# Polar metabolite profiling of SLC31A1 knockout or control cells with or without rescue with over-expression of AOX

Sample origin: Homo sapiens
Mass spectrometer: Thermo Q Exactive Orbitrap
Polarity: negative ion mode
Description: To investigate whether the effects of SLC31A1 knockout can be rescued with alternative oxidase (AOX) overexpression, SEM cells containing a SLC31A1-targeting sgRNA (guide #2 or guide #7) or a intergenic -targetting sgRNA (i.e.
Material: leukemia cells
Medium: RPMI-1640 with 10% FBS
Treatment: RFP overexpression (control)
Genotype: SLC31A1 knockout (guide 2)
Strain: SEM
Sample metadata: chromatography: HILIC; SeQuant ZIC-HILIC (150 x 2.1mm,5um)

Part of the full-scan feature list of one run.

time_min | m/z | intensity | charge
10.42 | 309.047 | 2.3e5 | -
10.42 | 390.037 | 2.3e5 | -
10.42 | 408.047 | 2.3e5 | -
10.42 | 275.022 | 2.2e5 | -
10.42 | 363.069 | 2.2e5 | -
10.42 | 273.073 | 2.1e5 | -
10.42 | 187.025 | 2.1e5 | -
10.42 | 380.052 | 2.0e5 | -
10.42 | 175.017 | 2.0e5 | -
10.42 | 462.061 | 1.8e5 | -
10.42 | 345.059 | 1.8e5 | -
10.42 | 257.031 | 1.8e5 | -
10.42 | 365.054 | 1.7e5 | -
10.42 | 175.032 | 1.7e5 | -
10.42 | 353.054 | 1.5e5 | -
10.42 | 334.047 | 1.5e5 | -
10.42 | 294.083 | 1.4e5 | -
10.42 | 465.091 | 1.2e5 | -
10.42 | 521.059 | 1.2e5 | -
10.42 | 292.067 | 1.2e5 | -
10.42 | 375.039 | 1.1e5 | -
10.42 | 121.041 | 1.1e5 | -
10.42 | 123.057 | 1.1e5 | -
10.42 | 393.047 | 1.1e5 | -
10.42 | 143.072 | 9.9e4 | -
10.42 | 317.033 | 9.8e4 | -
10.42 | 338.074 | 9.8e4 | -
10.42 | 304.061 | 9.6e4 | -
10.42 | 351.058 | 9.1e4 | -
10.42 | 243.063 | 8.9e4 | -
10.42 | 364.054 | 8.9e4 | -
10.42 | 247.027 | 8.4e4 | -
10.42 | 509.060 | 8.4e4 | -
10.42 | 483.079 | 8.0e4 | -
10.42 | 199.025 | 7.8e4 | -
10.42 | 332.032 | 7.4e4 | -
10.42 | 142.051 | 7.3e4 | -
10.42 | 523.073 | 7.2e4 | -
10.44 | 318.016 | 2.1e5 | -
10.44 | 305.033 | 1.7e5 | -
10.44 | 365.037 | 1.3e5 | -
10.44 | 304.039 | 8.0e4 | -
10.44 | 461.058 | 6.5e5 | -
10.44 | 389.074 | 1.4e5 | -
10.44 | 213.041 | 1.2e5 | -
10.44 | 101.061 | 8.1e4 | -
10.44 | 437.075 | 8.1e4 | -
10.44 | 271.046 | 7.7e4 | -
10.47 | 88.988 | 5.7e5 | -
10.47 | 125.025 | 2.8e5 | -
10.47 | 365.073 | 2.0e5 | -
10.47 | 181.060 | 1.7e5 | -
10.47 | 507.044 | 1.4e5 | -
10.47 | 421.063 | 1.3e5 | -
10.47 | 215.033 | 1.2e5 | -
10.47 | 195.030 | 8.5e4 | -
10.47 | 198.061 | 8.2e4 | -
10.47 | 463.054 | 7.6e4 | -
10.47 | 108.992 | 7.5e4 | -
10.49 | 303.036 | 6.9e5 | -
10.49 | 348.026 | 3.8e5 | -
10.49 | 539.070 | 1.5e5 | 1
10.50 | 392.016 | 1.2e6 | -
10.50 | 380.065 | 1.0e6 | -
10.50 | 323.063 | 9.9e5 | 1
10.50 | 161.046 | 9.9e5 | -
10.50 | 537.054 | 4.5e5 | 1
10.50 | 431.084 | 3.6e5 | 1
10.50 | 379.069 | 2.6e5 | -
10.50 | 279.036 | 2.3e5 | -
10.50 | 521.116 | 1.7e5 | 1
10.50 | 169.014 | 1.6e5 | -
10.50 | 347.003 | 1.6e5 | -
10.50 | 481.065 | 1.4e5 | -
10.50 | 493.064 | 1.4e5 | -
10.50 | 239.078 | 1.4e5 | -
10.50 | 536.058 | 1.1e5 | -
10.50 | 395.064 | 9.9e4 | -
10.50 | 357.970 | 9.1e4 | -
10.50 | 426.097 | 8.9e4 | -
10.50 | 156.996 | 8.3e4 | -
10.50 | 124.994 | 7.6e4 | -
10.50 | 237.026 | 7.3e4 | -
10.52 | 579.103 | 2.0e5 | 1
10.52 | 276.045 | 7.2e4 | -
10.52 | 168.991 | 1.3e6 | -
10.52 | 263.041 | 2.7e5 | 1
10.52 | 249.062 | 1.9e5 | -
10.52 | 326.975 | 1.3e5 | -
10.52 | 143.035 | 1.1e5 | -
10.52 | 248.050 | 8.6e4 | -
10.52 | 249.042 | 7.5e4 | -
10.52 | 343.032 | 7.3e4 | -
10.55 | 135.024 | 6.3e5 | -
10.55 | 174.013 | 9.1e4 | -
10.55 | 221.061 | 8.2e4 | -
10.57 | 72.993 | 2.5e5 | -
10.57 | 116.035 | 1.8e5 | -
10.57 | 112.999 | 1.4e5 | -
10.57 | 118.030 | 1.2e5 | -
10.57 | 357.047 | 1.0e5 | -
10.57 | 328.938 | 9.6e4 | -
10.57 | 623.094 | 7.8e4 | -
10.60 | 88.988 | 9.7e5 | -
10.60 | 135.071 | 7.0e5 | -
10.60 | 351.038 | 6.3e5 | -
10.60 | 307.048 | 5.6e5 | -
10.60 | 422.993 | 3.8e5 | -
10.60 | 135.013 | 2.8e5 | -
10.60 | 135.045 | 1.8e5 | -
10.60 | 350.042 | 1.8e5 | -
10.60 | 477.070 | 1.4e5 | -
10.60 | 511.076 | 1.4e5 | -
10.60 | 105.758 | 1.1e5 | -
10.60 | 332.063 | 9.4e4 | -
10.60 | 558.943 | 9.3e4 | -
10.60 | 439.026 | 9.2e4 | -
10.60 | 445.055 | 8.5e4 | -
10.60 | 469.048 | 7.5e4 | -
10.62 | 423.071 | 2.0e5 | -
10.62 | 531.084 | 8.8e4 | -
10.62 | 135.024 | 1.5e6 | -
10.62 | 261.025 | 7.8e5 | 1
10.62 | 247.046 | 6.5e5 | -
10.62 | 279.053 | 4.4e5 | -
10.62 | 273.026 | 4.3e5 | 1
10.62 | 157.012 | 3.7e5 | -
10.62 | 438.982 | 3.4e5 | 1
10.62 | 135.020 | 2.6e5 | -
10.62 | 197.010 | 2.1e5 | -
10.62 | 171.030 | 2.0e5 | -
10.62 | 457.996 | 1.5e5 | -
10.62 | 74.001 | 1.5e5 | -
10.62 | 89.006 | 1.3e5 | -
10.62 | 218.039 | 1.3e5 | -
10.62 | 207.093 | 1.2e5 | -
10.62 | 262.057 | 1.0e5 | -
10.62 | 466.090 | 1.0e5 | -
10.62 | 322.981 | 8.8e4 | -
10.62 | 84.009 | 8.7e4 | -
10.62 | 90.028 | 7.7e4 | -
10.62 | 371.064 | 7.3e4 | -
10.62 | 398.995 | 7.1e4 | -
10.64 | 422.964 | 2.8e5 | 1
10.64 | 422.977 | 2.4e5 | -
10.64 | 534.969 | 1.3e5 | 1
10.64 | 421.970 | 8.1e4 | -
10.64 | 421.982 | 7.6e4 | -
10.65 | 416.041 | 3.3e5 | 1
10.65 | 119.035 | 3.1e5 | -
10.65 | 459.001 | 2.2e5 | -
10.65 | 452.993 | 1.7e5 | -
10.65 | 647.007 | 1.5e5 | -
10.65 | 99.020 | 8.8e4 | -
10.65 | 228.984 | 7.4e4 | -
10.65 | 419.085 | 7.2e4 | -
10.67 | 135.025 | 1.5e6 | -
10.67 | 117.019 | 1.4e6 | -
10.67 | 135.034 | 1.3e6 | -
10.67 | 88.988 | 9.2e5 | -
10.67 | 311.063 | 8.6e5 | 1
10.67 | 456.994 | 8.6e5 | -
10.67 | 134.989 | 7.1e5 | -
10.67 | 228.997 | 6.1e5 | -
10.67 | 108.004 | 3.1e5 | -
10.67 | 438.023 | 3.0e5 | -
10.67 | 467.086 | 3.0e5 | 1
10.67 | 207.023 | 2.6e5 | -
10.67 | 129.031 | 1.6e5 | -
10.67 | 365.084 | 1.6e5 | -
10.67 | 497.056 | 1.3e5 | -
10.67 | 206.936 | 1.2e5 | -
10.67 | 536.960 | 1.1e5 | -
10.67 | 187.098 | 9.6e4 | -
10.67 | 308.052 | 8.4e4 | -
10.67 | 244.971 | 8.2e4 | -
10.67 | 337.059 | 8.2e4 | -
10.67 | 395.018 | 7.8e4 | -
10.67 | 485.079 | 7.1e4 | -
10.70 | 195.051 | 2.0e5 | -
10.70 | 154.995 | 1.6e5 | -
10.70 | 157.051 | 9.8e4 | -
10.70 | 239.004 | 7.7e4 | -
10.72 | 527.069 | 1.0e5 | -
10.72 | 99.009 | 1.1e6 | -
10.72 | 378.037 | 9.3e5 | -
10.72 | 134.986 | 4.1e5 | -
10.72 | 364.042 | 3.0e5 | -
10.72 | 289.033 | 2.7e5 | -
10.72 | 229.036 | 1.3e5 | -
10.72 | 306.052 | 1.3e5 | -
10.72 | 185.112 | 1.2e5 | -
10.72 | 198.062 | 8.6e4 | -
10.72 | 368.009 | 7.7e4 | -
10.72 | 313.067 | 7.1e4 | -
10.72 | 261.966 | 7.1e4 | -
10.75 | 71.014 | 3.2e5 | -
10.75 | 135.046 | 1.9e5 | -
10.75 | 291.084 | 1.5e5 | -
10.75 | 317.052 | 1.5e5 | -
10.75 | 134.047 | 1.1e5 | -
10.75 | 139.004 | 8.9e4 | -
10.75 | 275.013 | 8.0e4 | -
10.77 | 87.009 | 9.1e5 | -
10.77 | 135.073 | 4.1e5 | -
10.77 | 363.069 | 3.6e5 | -
10.77 | 176.020 | 2.1e5 | -
10.77 | 164.057 | 1.8e5 | -
10.77 | 439.092 | 1.7e5 | -
10.77 | 104.035 | 1.6e5 | -
10.77 | 445.063 | 1.2e5 | -
10.77 | 153.019 | 1.2e5 | -
10.77 | 201.041 | 1.2e5 | -
10.80 | 282.021 | 2.2e5 | -
10.80 | 527.958 | 1.7e5 | -
10.80 | 310.989 | 1.4e5 | -
10.80 | 161.036 | 1.0e5 | -
10.80 | 263.977 | 8.7e4 | -
10.80 | 87.045 | 7.4e4 | -
10.80 | 372.004 | 7.2e4 | -
10.83 | 505.989 | 3.8e5 | -
10.83 | 78.959 | 2.9e5 | -
10.83 | 175.035 | 2.5e5 | -
10.83 | 317.016 | 1.8e5 | 1
10.83 | 633.002 | 1.7e5 | -
10.83 | 355.053 | 1.3e5 | -
10.83 | 251.041 | 1.2e5 | -
10.83 | 149.046 | 1.1e5 | -
10.83 | 101.061 | 9.7e4 | -
10.83 | 169.014 | 9.0e4 | -
10.83 | 153.946 | 7.2e4 | -
10.83 | 189.052 | 7.2e4 | -
10.85 | 379.069 | 3.0e5 | -
10.85 | 381.068 | 1.6e5 | -
10.85 | 87.009 | 9.5e5 | -
10.85 | 132.030 | 8.0e5 | -
10.85 | 362.042 | 5.4e5 | -
10.85 | 461.058 | 5.3e5 | 1
10.85 | 380.037 | 4.4e5 | -
10.85 | 323.029 | 2.2e5 | -
10.85 | 291.036 | 2.1e5 | -
10.85 | 179.020 | 1.5e5 | -
10.85 | 135.041 | 1.2e5 | -
10.85 | 411.079 | 9.1e4 | -
10.85 | 230.025 | 7.3e4 | -
10.87 | 263.476 | 1.7e5 | -
10.88 | 135.071 | 3.0e5 | -
10.88 | 289.116 | 2.3e5 | -
10.88 | 143.072 | 1.2e5 | -
10.88 | 114.056 | 7.8e4 | -
10.88 | 102.020 | 7.3e4 | -
10.90 | 108.004 | 3.0e5 | -
10.90 | 254.992 | 1.6e5 | -
10.90 | 329.052 | 1.4e5 | -
10.90 | 177.041 | 1.0e5 | -
10.90 | 142.015 | 1.0e5 | -
10.90 | 169.008 | 8.8e4 | -
10.90 | 154.048 | 8.8e4 | -
10.90 | 161.026 | 8.1e4 | -
10.90 | 172.026 | 7.8e4 | -
10.93 | 362.052 | 1.1e6 | -
10.93 | 309.047 | 8.2e5 | 1
10.93 | 275.041 | 7.3e5 | -
10.93 | 281.052 | 3.4e5 | -
10.93 | 299.042 | 2.8e5 | -
10.93 | 483.044 | 2.5e5 | -
10.93 | 154.003 | 1.6e5 | -
10.93 | 221.031 | 1.5e5 | -
10.93 | 154.996 | 1.4e5 | -
10.93 | 249.026 | 1.3e5 | -
10.93 | 189.021 | 1.3e5 | -
10.93 | 133.034 | 1.0e5 | -
10.93 | 176.040 | 9.6e4 | -
10.93 | 381.038 | 9.1e4 | -
10.93 | 482.048 | 7.2e4 | -
10.95 | 268.039 | 7.1e4 | -
10.95 | 570.075 | 2.2e5 | -
10.95 | 335.074 | 1.9e5 | -
10.95 | 417.069 | 1.4e5 | -
10.95 | 352.042 | 1.1e5 | -
10.95 | 319.031 | 8.6e4 | -
10.95 | 159.030 | 8.5e4 | -
10.95 | 287.041 | 8.4e4 | -
10.95 | 276.045 | 7.6e4 | -
10.97 | 357.047 | 1.6e5 | 1
10.98 | 135.035 | 5.4e5 | -
10.98 | 241.012 | 3.7e5 | -
10.98 | 363.056 | 1.4e5 | -
10.98 | 88.040 | 9.8e4 | -
10.98 | 539.070 | 9.4e4 | -
10.98 | 539.126 | 7.6e4 | -
11.00 | 451.074 | 7.5e5 | -
11.00 | 263.041 | 3.0e5 | -
11.00 | 197.996 | 2.7e5 | -
11.00 | 71.014 | 2.6e5 | -
11.00 | 337.042 | 2.5e5 | -
11.00 | 319.044 | 2.2e5 | -
11.00 | 505.084 | 1.9e5 | -
11.00 | 154.003 | 1.8e5 | -
11.00 | 154.996 | 1.6e5 | -
11.00 | 114.020 | 1.2e5 | -
11.00 | 87.045 | 1.0e5 | -
11.00 | 84.009 | 8.2e4 | -
11.00 | 509.060 | 8.1e4 | -
11.00 | 205.036 | 7.3e4 | -
11.03 | 89.024 | 1.4e6 | -
11.03 | 452.077 | 1.4e5 | -
11.03 | 135.056 | 1.2e5 | -
11.03 | 257.982 | 1.1e5 | -
11.03 | 234.062 | 8.4e4 | -
11.03 | 123.056 | 8.2e4 | -
11.03 | 152.036 | 7.7e4 | -
11.03 | 187.098 | 7.6e4 | -
11.03 | 421.042 | 7.1e4 | -
11.05 | 88.988 | 8.8e5 | -
11.05 | 135.025 | 5.0e5 | -
11.05 | 100.040 | 2.9e5 | -
11.05 | 197.977 | 2.3e5 | -
11.05 | 433.063 | 1.9e5 | 1
11.05 | 206.031 | 1.3e5 | -
11.05 | 134.986 | 1.1e5 | -
11.05 | 185.082 | 1.1e5 | -
11.05 | 198.060 | 1.0e5 | -
11.05 | 435.115 | 9.1e4 | -
11.05 | 344.035 | 8.5e4 | -
11.05 | 319.068 | 8.3e4 | -
11.05 | 319.012 | 7.2e4 | -
11.08 | 303.084 | 3.7e5 | -
11.08 | 557.083 | 1.7e5 | -
11.08 | 153.990 | 1.7e5 | -
11.08 | 285.073 | 1.3e5 | -
11.08 | 118.994 | 1.2e5 | -
11.08 | 368.978 | 1.1e5 | 1
11.08 | 172.958 | 1.0e5 | -
11.08 | 128.007 | 8.2e4 | -
11.08 | 120.999 | 7.5e4 | -
11.11 | 120.002 | 5.7e5 | -
11.11 | 184.986 | 2.2e5 | -
11.11 | 121.003 | 1.9e5 | -
11.11 | 468.067 | 1.4e5 | -
11.11 | 150.002 | 1.1e5 | -
11.13 | 334.011 | 1.3e6 | -
11.13 | 135.025 | 4.5e5 | -
11.13 | 246.991 | 4.3e5 | -
11.13 | 343.032 | 4.2e5 | -
11.13 | 263.022 | 3.2e5 | -
11.13 | 479.105 | 2.0e5 | -
11.13 | 365.018 | 1.6e5 | -
11.13 | 127.999 | 1.5e5 | -
11.13 | 239.004 | 1.3e5 | -
11.13 | 245.994 | 1.2e5 | -
11.13 | 523.074 | 1.1e5 | -
11.13 | 280.961 | 1.0e5 | -
11.13 | 262.026 | 8.3e4 | -
11.13 | 257.031 | 8.2e4 | -
11.16 | 149.009 | 7.6e5 | -
11.16 | 257.982 | 2.4e5 | -
11.16 | 235.046 | 2.4e5 | -
11.16 | 391.033 | 2.0e5 | -
11.16 | 146.046 | 1.9e5 | -
11.16 | 295.031 | 1.7e5 | -
11.16 | 78.959 | 1.6e5 | -
11.16 | 403.015 | 1.6e5 | -
11.16 | 138.986 | 1.0e5 | -
11.16 | 175.017 | 7.7e4 | -
11.18 | 291.017 | 4.4e5 | 1
11.18 | 135.036 | 3.0e5 | -
11.18 | 146.025 | 1.5e5 | -
11.18 | 135.022 | 1.2e5 | -
11.18 | 610.037 | 1.1e5 | 1
11.18 | 129.031 | 1.1e5 | -
11.18 | 290.021 | 9.4e4 | -
11.18 | 154.048 | 8.5e4 | -
11.18 | 385.042 | 7.8e4 | -
11.18 | 455.086 | 7.5e4 | -
11.18 | 157.015 | 7.3e4 | -
11.20 | 525.054 | 8.9e4 | -
11.21 | 426.070 | 3.7e5 | -
11.21 | 197.978 | 2.8e5 | -
11.21 | 153.990 | 2.0e5 | -
11.21 | 119.035 | 1.3e5 | -
11.21 | 185.082 | 8.3e4 | -
11.21 | 174.041 | 7.3e4 | -
11.23 | 541.086 | 9.3e4 | -
11.23 | 265.057 | 2.8e5 | -
11.23 | 168.981 | 1.7e5 | -
11.23 | 249.062 | 1.2e5 | -
11.23 | 197.999 | 1.1e5 | -
11.23 | 197.912 | 1.1e5 | -
11.23 | 153.945 | 8.6e4 | -
11.23 | 153.020 | 7.9e4 | -
11.23 | 404.029 | 7.4e4 | -
11.23 | 427.074 | 7.4e4 | -
11.23 | 484.047 | 7.1e4 | -
11.25 | 365.037 | 1.7e5 | 1
11.25 | 482.048 | 7.8e4 | -
11.26 | 285.026 | 8.2e5 | 1
11.26 | 483.044 | 4.4e5 | -
11.26 | 197.995 | 2.8e5 | -
11.26 | 365.036 | 2.7e5 | 1
